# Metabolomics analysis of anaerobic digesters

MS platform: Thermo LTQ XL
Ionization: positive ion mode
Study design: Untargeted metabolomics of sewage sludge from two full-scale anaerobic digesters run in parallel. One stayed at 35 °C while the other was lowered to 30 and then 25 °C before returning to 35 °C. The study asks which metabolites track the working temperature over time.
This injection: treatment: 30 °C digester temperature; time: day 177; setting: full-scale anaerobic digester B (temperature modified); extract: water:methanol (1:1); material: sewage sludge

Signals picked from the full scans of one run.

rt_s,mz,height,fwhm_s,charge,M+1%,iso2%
496,306.263,8.9e3,21,-,-,-
496,274.237,8.8e3,13,-,-,-
496,232.191,8.1e3,10,-,-,-
496,164.094,7.7e3,9,-,-,-
497,237.123,3.1e4,11,-,-,-
497,330.239,2.4e4,16,-,-,-
497,83.060,9.8e3,45,-,-,-
497,167.110,7.6e3,10,-,-,-
498,333.042,1.4e5,26,1,8,7
498,458.348,1.4e4,15,-,-,-
498,477.765,1.1e4,17,-,-,-
498,200.139,1.0e4,22,-,-,-
498,351.072,8.6e3,5,-,-,-
498,155.087,8.5e3,13,-,-,-
499,105.042,8.7e3,13,-,-,-
499,289.112,8.5e3,26,-,-,-
500,370.998,2.5e4,22,-,-,-
500,286.107,1.8e4,12,-,-,-
500,268.103,1.7e4,32,-,-,-
500,467.301,1.6e4,14,-,-,-
500,81.044,9.2e3,19,-,-,-
500,199.180,8.2e3,23,-,-,-
500,60.044,3.8e5,4,-,-,-
500,325.073,1.6e4,35,-,-,-
500,350.207,1.2e4,19,-,-,-
500,166.116,1.1e4,10,-,-,-
501,350.068,5.9e4,32,-,-,-
501,346.233,1.6e4,20,-,-,-
501,431.272,1.3e4,18,-,-,-
501,355.024,8.9e3,31,-,-,-
502,166.106,1.3e5,54,-,-,-
502,81.987,1.8e4,53,-,-,-
502,685.486,1.6e4,9,-,-,-
502,286.125,8.8e3,8,-,-,-
503,649.414,1.0e4,10,-,-,-
503,267.172,8.1e3,10,-,-,-
503,289.113,7.8e3,6,-,-,-
503,627.432,7.7e3,12,-,-,-
504,467.803,9.9e3,19,-,-,-
505,164.107,6.6e4,12,-,-,-
505,164.112,5.5e4,10,-,-,-
505,479.278,1.4e4,10,-,-,-
506,232.173,2.4e4,15,-,-,-
506,242.087,1.0e4,35,-,-,-
506,309.098,7.7e3,31,-,-,-
507,88.075,8.4e4,42,-,-,-
507,109.076,1.7e4,20,-,-,-
508,165.113,3.4e5,51,-,-,-
508,205.097,2.5e4,13,-,-,-
508,489.313,2.1e4,10,2,47,-
508,112.895,1.1e4,26,-,-,-
508,267.133,1.0e4,12,-,-,-
508,453.845,9.9e3,6,-,-,-
508,254.156,9.7e3,10,-,-,-
508,449.216,9.3e3,12,-,-,-
508,151.096,9.0e3,12,-,-,-
509,231.170,3.4e5,14,-,-,-
509,192.141,4.1e4,19,-,-,-
509,178.125,2.3e4,31,-,-,-
509,286.120,1.9e4,24,-,-,-
509,249.126,1.4e4,27,-,-,-
509,359.734,1.3e4,7,-,-,-
509,499.778,1.1e4,16,-,-,-
509,453.285,1.2e4,13,-,-,-
510,326.067,1.5e4,15,-,-,-
510,97.076,9.5e3,23,-,-,-
510,164.120,7.9e3,16,-,-,-
510,182.031,7.7e3,11,-,-,-
511,60.044,3.0e5,5,-,-,-
511,314.280,1.6e4,5,-,-,-
511,104.992,1.5e4,26,-,-,-
511,164.079,1.1e4,32,-,-,-
511,521.791,1.1e4,16,-,-,-
511,107.056,8.9e3,13,-,-,-
511,407.228,7.6e3,10,-,-,-
512,325.071,1.8e4,16,-,-,-
512,164.117,1.6e4,31,-,-,-
512,120.080,8.3e3,14,-,-,-
512,281.149,8.0e3,7,-,-,-
513,60.044,3.2e5,8,-,-,-
513,253.085,1.6e4,40,-,-,-
513,207.159,1.0e4,40,-,-,-
514,166.086,1.8e5,9,1,7,-
514,120.966,2.6e4,8,-,-,-
514,164.140,9.7e3,8,-,-,-
514,336.191,9.1e3,16,-,-,-
514,286.098,7.6e3,9,-,-,-
515,511.327,2.4e4,9,2,37,-
515,419.276,1.7e4,16,1,27,-
515,533.339,1.6e4,17,-,-,-
515,401.275,9.8e3,21,-,-,-
515,107.054,8.9e3,9,-,-,-
516,235.074,5.1e4,60,-,-,-
516,105.042,8.4e3,12,-,-,-
517,181.028,1.3e5,43,-,-,-
517,114.091,1.4e4,17,-,-,-
517,475.299,1.0e4,7,-,-,-
517,289.113,9.8e3,26,-,-,-
518,64.015,2.9e5,18,-,-,-
518,302.207,4.8e4,13,1,19,-
